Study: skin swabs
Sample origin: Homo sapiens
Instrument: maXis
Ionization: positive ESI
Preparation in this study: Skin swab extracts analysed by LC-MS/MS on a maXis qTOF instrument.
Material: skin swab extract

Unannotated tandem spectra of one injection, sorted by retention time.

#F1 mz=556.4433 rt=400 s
89.060 112
95.088 77
118.093 60
121.072 97
133.085 112
133.107 66
141.092 69
173.079 71
175.098 73
185.154 61
193.126 78
203.109 71
224.125 104
237.154 77
257.251 122
353.180 77
387.213 145
434.125 74
495.210 66
495.388 125
507.310 61
515.341 180
539.425 177
540.421 157
553.446 105
553.561 61
553.631 155
556.449 999

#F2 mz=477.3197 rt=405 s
89.060 61
90.066 25
99.078 32
115.075 26
117.090 63
133.086 68
137.129 25
149.087 27
177.112 32
189.012 38
212.046 23
282.276 61
288.013 21
313.176 26
331.190 26
337.165 26
372.224 22
375.220 26
379.209 27
384.241 24
434.162 54
435.165 35
436.164 26
437.167 32
459.293 25
475.305 391
475.806 191
477.317 999

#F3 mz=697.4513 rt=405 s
131.114 21
183.178 18
191.129 23
213.106 17
216.201 17
227.231 21
243.136 18
254.249 18
259.117 16
306.253 16
348.168 16
361.210 25
381.331 17
384.254 16
405.200 20
410.305 22
419.243 17
482.374 16
518.854 21
597.320 20
612.337 17
681.404 18
694.497 48
694.911 20
695.379 19
695.466 22
695.505 26
697.446 999

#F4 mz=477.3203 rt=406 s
83.089 45
99.116 33
127.145 31
133.083 37
155.107 33
181.027 31
191.127 33
195.065 33
221.141 125
233.060 32
272.193 31
283.134 29
301.174 34
331.195 58
359.296 58
380.202 43
384.226 69
389.885 30
408.222 30
411.167 30
412.292 31
413.144 38
413.338 32
439.367 34
475.251 34
475.307 406
475.809 299
477.318 999

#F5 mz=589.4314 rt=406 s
85.068 18
89.058 12
112.088 14
133.085 30
135.084 15
140.082 14
177.112 14
179.116 15
190.145 14
191.095 12
193.050 14
306.241 16
308.121 14
320.975 13
331.701 17
341.309 13
407.194 19
447.261 16
455.320 14
512.222 13
523.859 13
543.385 12
555.753 16
563.391 20
587.354 15
587.415 40
587.874 15
589.428 999

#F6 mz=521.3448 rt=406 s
129.086 38
133.083 44
142.054 32
150.123 42
155.104 74
171.175 41
194.133 37
199.167 30
202.116 38
213.134 36
215.196 42
229.105 35
235.150 36
243.119 34
267.082 31
270.314 41
283.279 49
375.196 31
390.204 43
443.337 82
481.355 43
497.326 43
518.350 44
518.402 54
518.839 48
519.331 93
519.841 36
521.343 999

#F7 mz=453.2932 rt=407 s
89.062 87
121.064 81
133.087 253
165.158 71
171.102 63
171.179 81
191.129 152
203.164 63
205.196 68
213.159 78
215.172 65
223.166 71
232.131 81
239.921 64
243.151 83
251.175 70
261.183 93
276.155 87
309.183 74
331.168 111
351.205 288
351.708 79
375.210 82
389.211 69
392.366 64
393.141 97
450.812 71
453.298 999

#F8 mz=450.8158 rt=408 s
98.982 173
122.067 154
133.086 440
144.079 184
150.093 144
161.009 175
166.088 169
171.118 119
177.109 221
210.118 190
222.028 202
227.179 257
237.038 138
239.155 148
254.145 396
281.189 169
301.166 106
305.155 192
321.236 127
330.184 167
340.707 117
351.205 999
351.707 206
375.143 134
407.260 221
408.136 175
449.290 121
450.822 298

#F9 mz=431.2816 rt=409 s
113.134 682
119.090 575
124.120 491
133.085 699
210.113 774
228.120 966
242.032 549
251.213 441
251.930 483
271.160 733
273.234 475
305.228 508
308.107 841
323.857 733
329.190 658
329.946 524
341.186 441
392.113 566
394.125 508
395.215 724
396.309 541
397.308 841
399.256 524
406.354 533
415.131 649
429.296 566
429.332 999
431.277 966

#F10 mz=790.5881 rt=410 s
133.085 106
159.104 75
162.114 117
173.118 74
199.171 77
221.130 67
223.154 219
255.158 87
265.160 127
293.196 67
335.258 80
387.293 98
389.270 112
426.220 73
524.819 74
547.354 68
580.838 72
591.352 138
601.328 72
613.353 70
674.501 73
707.505 73
729.546 80
753.363 73
786.452 94
788.432 99
788.561 112
790.589 999

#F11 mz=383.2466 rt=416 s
80.946 33
85.105 40
90.061 61
107.071 999
108.073 55
109.074 40
120.066 37
128.943 46
133.076 29
164.149 27
187.024 190
189.031 61
198.235 34
230.153 52
303.288 143
315.157 36
321.079 29
321.150 23
326.229 24
339.212 39
341.175 32
352.320 30
363.326 30
365.303 27
367.271 61
377.200 24
381.328 89
383.246 91

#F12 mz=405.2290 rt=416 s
163.094 61
193.072 42
196.867 33
197.188 47
261.176 39
325.271 999
326.275 167
327.279 60
348.286 50
362.326 33
365.850 37
367.305 41
373.251 40

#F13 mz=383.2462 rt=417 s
85.099 22
99.119 53
107.070 999
108.073 81
159.116 20
179.036 48
187.030 73
214.156 35
221.153 34
228.051 66
232.903 22
241.269 44
287.097 52
303.283 78
303.301 64
304.299 53
308.208 35
317.171 34
363.302 52
364.222 61
366.254 32
366.318 36
380.163 56
381.281 26
381.327 146

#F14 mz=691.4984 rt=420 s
109.067 15
133.085 12
161.110 13
189.116 14
203.156 15
205.140 13
228.125 21
274.219 11
285.179 13
307.241 15
337.893 12
357.213 11
373.189 11
374.299 15
385.181 11
389.235 22
390.239 10
392.278 11
407.158 14
539.280 12
609.389 12
640.351 11
687.557 11
687.947 11
688.543 10
689.476 11
689.512 16
691.496 999

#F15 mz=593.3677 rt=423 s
117.090 42
133.082 48
133.102 49
147.103 46
151.098 52
158.107 38
205.141 48
222.162 38
230.213 46
245.132 35
257.108 56
257.203 36
258.139 45
302.127 35
311.247 39
316.176 37
346.203 36
359.192 36
367.295 38
369.293 60
376.153 38
391.266 48
472.243 64
478.257 35
544.800 50
545.741 47
591.383 423
593.365 999

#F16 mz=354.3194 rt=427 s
78.997 54
85.098 43
95.015 67
96.013 49
99.049 39
100.065 36
111.062 50
117.072 56
141.113 33
142.070 63
143.000 50
172.112 54
219.129 54
228.134 36
281.044 33
295.275 35
313.293 185
314.296 38
315.305 36
331.300 653
332.301 70
332.399 63
333.320 50
336.249 38
336.306 38
338.347 170
352.345 34
354.316 999

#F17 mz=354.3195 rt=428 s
97.102 89
99.059 127
100.887 34
113.076 72
148.084 85
172.992 88
193.122 80
211.092 16
244.913 50
310.303 54
313.295 73
331.299 645
332.299 94
333.294 59
338.312 59
338.347 142
349.312 87
354.317 999

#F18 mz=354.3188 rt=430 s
97.043 116
99.071 130
109.100 93
117.073 101
121.065 118
172.984 94
187.005 94
209.088 94
218.036 120
240.050 145
247.063 108
247.217 127
261.036 122
263.155 111
273.001 76
284.242 71
289.218 86
311.153 140
313.202 118
313.288 109
314.303 101
331.302 263
331.354 83
332.261 71
332.311 260
336.294 109
352.228 77
354.316 999

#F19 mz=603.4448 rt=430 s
104.079 26
117.088 40
177.115 35
185.159 38
215.200 41
255.213 27
272.168 26
281.188 29
298.346 58
310.307 28
311.158 35
317.965 24
342.857 24
375.964 39
379.200 22
413.327 33
433.266 26
457.332 24
467.314 24
472.283 31
486.253 28
520.076 30
537.776 26
545.413 22
560.986 30
563.385 27
601.443 39
603.445 999

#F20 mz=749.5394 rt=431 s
90.064 14
147.099 14
173.136 9
200.117 8
205.001 19
221.158 9
267.114 9
279.164 9
306.766 9
330.741 9
347.212 10
430.265 8
459.285 11
463.287 12
541.988 9
559.299 9
653.342 9
664.417 9
694.496 9
712.021 11
715.967 10
745.375 9
745.582 18
746.282 13
746.541 11
747.477 9
747.596 11
749.540 999

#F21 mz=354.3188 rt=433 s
86.104 78
113.073 87
117.074 100
126.979 89
153.053 88
155.016 75
155.176 98
200.023 96
217.036 132
223.111 84
227.053 114
251.095 74
268.245 65
298.040 66
309.212 55
311.154 80
311.173 73
315.185 82
329.281 86
331.307 293
332.309 127
332.332 76
333.297 55
337.297 85
349.174 66
352.187 65
352.226 113
354.315 999

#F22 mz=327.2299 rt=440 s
140.840 147
249.112 264
265.260 281
267.889 221
277.287 268
307.764 82
325.229 333
327.227 999

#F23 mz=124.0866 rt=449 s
115.965 85
124.087 999

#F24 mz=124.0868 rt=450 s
123.092 139
124.035 60
124.059 65
124.087 999

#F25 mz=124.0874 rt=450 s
115.963 29
124.086 999

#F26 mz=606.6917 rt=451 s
133.087 34
151.098 14
187.136 18
200.143 13
243.229 17
251.188 12
255.227 14
271.013 13
298.347 34
299.030 12
305.205 16
309.714 16
325.373 17
327.377 13
342.197 19
354.409 41
401.127 17
421.298 15
454.238 14
489.312 13
520.347 14
543.359 13
603.442 63
603.938 14
604.394 45
604.449 83
604.882 19
606.689 999

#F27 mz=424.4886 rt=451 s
93.072 39
103.073 32
125.098 35
159.114 29
161.133 80
173.135 31
191.179 110
205.193 24
210.829 40
217.191 24
219.173 39
222.188 22
235.207 58
247.208 27
257.194 41
265.167 57
271.208 41
321.216 28
351.088 47
363.341 25
365.317 24
368.228 28
382.180 41
387.335 40
401.905 25
405.339 33
422.319 44
424.486 999

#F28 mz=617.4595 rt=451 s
115.075 77
125.072 57
133.083 66
141.130 74
161.094 74
177.110 82
185.159 99
223.934 72
311.217 57
351.132 52
373.312 137
381.165 51
381.249 57
484.373 101
507.297 85
509.252 77
523.377 62
551.828 57
563.399 65
581.121 58
599.770 57
601.528 62
614.372 58
614.505 62
615.375 69
615.445 66
615.481 67
617.460 999

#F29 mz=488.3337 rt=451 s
80.946 131
103.075 341
117.089 329
128.150 202
133.085 146
204.187 168
215.125 157
230.219 120
241.057 146
283.213 142
286.044 122
311.128 131
319.112 176
323.273 170
334.200 114
338.160 185
346.310 236
357.167 174
365.214 137
409.284 135
422.211 131
426.335 148
468.440 114
477.852 135
482.209 140
486.270 112
486.361 137
488.334 999

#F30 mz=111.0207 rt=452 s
79.001 523
97.010 999

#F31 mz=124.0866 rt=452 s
123.112 134
123.136 21
124.037 79
124.086 999

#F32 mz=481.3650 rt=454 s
109.099 110
133.087 158
137.135 114
217.051 99
220.219 77
259.207 80
283.176 89
292.237 71
317.178 98
323.087 100
339.298 93
359.171 113
398.160 110
403.785 67
404.199 88
405.270 64
405.349 155
422.241 67
425.302 93
438.194 63
439.254 80
445.224 78
459.265 99
479.201 114
479.294 116
479.347 343
481.365 999

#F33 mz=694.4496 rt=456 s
103.074 50
145.121 43
171.178 45
200.166 54
228.116 41
229.216 112
242.061 43
269.731 41
289.065 48
292.733 47
309.273 56
311.289 61
312.300 73
329.306 39
363.312 54
418.033 45
494.305 53
561.293 40
617.433 48
620.309 39
620.377 41
628.412 62
691.416 48
691.490 999
691.595 65
691.966 47
692.496 981
694.446 270

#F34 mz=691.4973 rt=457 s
171.215 78
205.139 59
243.236 78
256.813 108
259.227 79
272.072 66
309.059 113
318.161 56
371.186 63
383.759 56
391.230 70
445.268 81
453.291 66
459.345 78
467.308 59
481.055 79
485.255 79
529.379 60
538.352 74
545.403 58
582.044 57
629.427 80
655.486 63
674.527 75
674.784 92
681.388 58
689.493 139
691.497 999

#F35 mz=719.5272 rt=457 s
89.058 26
93.072 42
129.092 32
177.109 47
227.202 35
256.087 30
258.145 26
261.065 28
266.171 32
279.154 25
305.236 22
315.156 24
315.175 24
319.187 24
345.180 20
345.244 32
359.200 32
374.211 27
401.243 30
418.236 23
421.214 25
449.273 26
489.301 26
535.374 20
642.216 23
716.468 22
717.429 25
719.527 999

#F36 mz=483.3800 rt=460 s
97.098 265
135.117 226
149.167 162
165.162 232
174.957 238
179.121 162
183.037 331
188.151 178
228.130 301
239.179 247
292.215 199
345.210 232
363.187 184
383.194 132
405.360 442
405.397 153
411.301 223
417.203 202
425.363 268
441.386 169
446.134 144
462.227 196
480.546 346
481.245 153
481.308 199
481.362 999
481.817 316
483.380 373

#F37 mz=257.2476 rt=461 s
82.946 137
85.100 222
131.108 197
144.979 175
215.898 183
216.903 222
234.892 192
235.892 189
236.874 194
238.227 101
240.247 150
257.251 999

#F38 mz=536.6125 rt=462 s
101.096 17
114.140 17
133.086 66
166.084 17
177.110 31
207.032 24
223.061 55
225.042 38
237.996 16
282.054 22
284.331 40
289.162 20
298.343 24
301.227 22
309.198 18
322.236 20
333.185 18
341.017 19
355.067 43
357.067 16
371.097 77
372.097 17
419.236 18
527.393 21
529.367 57
530.359 19
534.600 18
536.611 999

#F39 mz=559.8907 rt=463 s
133.086 999
144.078 479
171.175 438
179.120 396
186.199 532
199.103 426
201.159 597
215.159 426
227.229 508
228.115 408
231.124 503
286.991 562
298.354 467
311.323 384
391.189 627
395.221 384
464.253 414
525.157 538
544.392 432
551.405 520
557.423 526
557.930 467

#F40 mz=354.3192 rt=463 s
93.033 59
99.064 107
103.055 73
117.075 79
143.086 57
154.101 54
209.173 42
228.111 73
289.260 71
311.235 39
313.289 304
314.306 96
315.277 64
318.220 60
330.047 39
331.302 999
332.309 275
333.300 40
335.226 54
335.322 33
336.311 53
336.939 79
338.309 55
341.211 43
349.319 47
350.311 47
354.319 925

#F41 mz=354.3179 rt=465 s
99.062 149
101.037 100
113.074 90
117.904 20
118.070 26
121.070 84
131.099 29
135.077 99
147.084 68
226.861 76
245.225 49
295.267 85
295.312 80
298.243 66
313.293 277
314.291 61
331.302 999
332.254 95
332.304 155
336.308 71
337.134 66
349.309 63
354.322 913

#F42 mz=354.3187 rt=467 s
83.083 27
101.040 52
102.045 61
127.093 94
133.105 54
147.088 87
155.087 82
155.105 55
163.111 67
217.167 64
228.124 89
245.225 63
264.010 75
295.281 54
299.347 31
311.270 50
312.989 63
313.298 96
314.287 49
314.335 73
331.306 944
332.302 187
336.214 61
336.305 71
350.317 77
352.281 81
354.318 999

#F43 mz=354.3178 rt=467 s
95.084 39
99.061 56
101.042 87
111.062 34
113.082 50
115.076 47
117.075 41
121.071 59
145.106 37
147.081 39
153.165 50
164.872 37
167.130 59
171.141 42
212.159 44
213.163 51
233.189 39
249.246 43
285.254 38
293.266 38
295.290 34
313.293 108
320.018 36
331.300 851
332.307 122
333.259 42
342.309 43
354.318 999

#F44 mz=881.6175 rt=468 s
97.104 20
285.153 11
293.171 8
315.893 12
375.207 9
424.352 10
457.954 11
464.347 8
465.171 10
467.399 9
468.352 8
495.013 8
495.597 8
503.303 12
552.980 12
565.820 11
573.369 11
617.370 10
685.939 10
716.153 8
787.458 10
864.792 8
877.658 8
877.690 10
878.484 8
878.577 24
878.686 13
881.619 999

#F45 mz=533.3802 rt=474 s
103.073 46
125.096 34
137.133 34
147.111 43
185.187 46
191.127 33
203.159 33
244.228 36
255.170 36
271.159 36
282.312 28
284.327 87
297.281 31
298.345 43
328.730 42
357.150 27
383.829 29
407.232 40
445.088 37
461.268 30
462.811 38
474.296 28
484.948 37
495.366 32
505.413 30
516.297 30
522.339 35
533.381 999

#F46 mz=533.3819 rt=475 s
87.079 14
96.922 13
103.072 14
111.080 15
131.108 13
183.096 15
228.123 20
249.955 14
261.103 18
267.103 21
284.328 34
286.209 19
298.341 62
301.094 24
314.208 16
315.736 20
323.255 13
337.290 13
382.773 15
406.790 20
407.237 17
416.948 16
475.343 19
499.369 15
500.718 20
531.351 23
531.400 18
533.381 999

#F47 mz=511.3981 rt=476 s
83.087 94
103.073 70
127.145 69
135.080 70
163.109 69
175.112 52
175.130 100
194.124 67
214.140 81
238.904 66
261.219 999
262.228 165
303.257 81
313.204 48
319.258 305
323.108 67
369.237 59
387.224 94
387.803 58
397.007 40
467.393 35
471.688 40
472.243 42
475.321 36
491.386 61
508.419 62
509.570 77
511.404 136

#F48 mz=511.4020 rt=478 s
115.073 114
117.066 145
117.089 183
119.089 96
121.964 137
127.148 165
163.112 353
191.185 114
193.122 150
219.983 155
230.147 114
252.162 125
261.219 999
277.126 159
281.966 119
284.184 134
311.138 109
319.262 395
343.088 119
423.368 139
436.770 104
473.223 107
487.263 117
508.587 107
509.184 130
509.339 180
509.574 185
511.408 305

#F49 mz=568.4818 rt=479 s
90.973 91
125.083 73
133.087 81
163.096 93
206.971 113
259.204 70
265.159 58
273.241 86
293.206 68
319.228 75
341.260 56
365.160 79
401.190 115
420.875 74
442.158 59
520.363 80
550.450 70
550.493 65
551.454 397
552.447 183
553.398 111
554.349 84
565.421 74
565.475 57
565.605 85
566.621 233
566.857 89
568.478 999

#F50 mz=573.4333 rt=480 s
175.156 144
189.104 149
243.198 115
245.082 105
253.086 85
273.233 118
279.705 108
293.297 76
331.170 79
365.268 77
378.217 105
383.009 80
401.982 70
405.193 125
433.331 85
456.706 79
468.292 71
495.237 79
496.229 94
504.014 83
511.770 99
535.977 77
557.459 99
561.469 88
565.339 70
571.146 90
571.438 149
573.432 999

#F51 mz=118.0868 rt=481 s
117.960 206
118.088 999
118.123 190
